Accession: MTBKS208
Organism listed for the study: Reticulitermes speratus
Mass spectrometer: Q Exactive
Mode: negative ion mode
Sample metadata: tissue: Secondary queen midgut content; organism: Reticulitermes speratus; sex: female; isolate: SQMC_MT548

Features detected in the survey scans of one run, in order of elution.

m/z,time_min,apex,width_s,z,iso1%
443.8655,23.17,1.4e4,8,-,-
392.8692,23.19,1.4e4,31,-,-
270.8912,23.22,1.3e4,125,-,-
437.9895,23.24,1.4e4,67,-,-
608.8102,23.24,1.4e4,60,-,-
606.0740,23.24,1.3e4,100,-,-
440.8881,23.27,4.0e4,822,-,-
485.8395,23.27,1.4e4,39,-,-
348.9399,23.30,1.5e4,39,-,-
346.8730,23.30,1.3e4,60,-,-
440.9112,23.32,1.6e4,73,-,-
323.9097,23.32,1.4e4,66,-,-
343.8934,23.40,1.8e4,51,-,-
374.8461,23.43,1.5e4,26,-,-
310.8800,23.43,1.3e4,112,-,-
484.8695,23.46,1.6e4,78,-,-
428.8385,23.49,1.3e4,16,-,-
585.8193,23.52,1.5e4,80,-,-
290.9340,23.52,1.3e4,231,-,-
437.8139,23.54,1.4e4,21,-,-
457.1190,23.54,1.3e4,44,-,-
542.8218,23.57,1.4e4,75,-,-
517.8323,23.60,3.0e4,109,-,-
547.1538,23.63,1.7e4,76,-,-
521.8097,23.63,1.7e4,39,-,-
459.8746,23.63,1.5e4,87,-,-
660.7091,23.63,1.4e4,53,-,-
460.8571,23.65,1.4e4,28,-,-
475.8490,23.68,1.9e4,22,-,-
445.8318,23.68,1.5e4,16,-,-
425.8412,23.71,1.4e4,48,-,-
472.9041,23.71,1.3e4,47,-,-
592.8362,23.74,1.6e4,89,-,-
291.8745,23.76,1.3e4,29,-,-
434.1643,23.76,1.3e4,21,-,-
601.7942,23.79,1.6e4,36,-,-
669.4574,23.81,3.0e4,14,1,63
424.8681,23.81,1.4e4,52,-,-
376.8908,23.81,1.4e4,51,-,-
484.8697,23.81,1.3e4,28,-,-
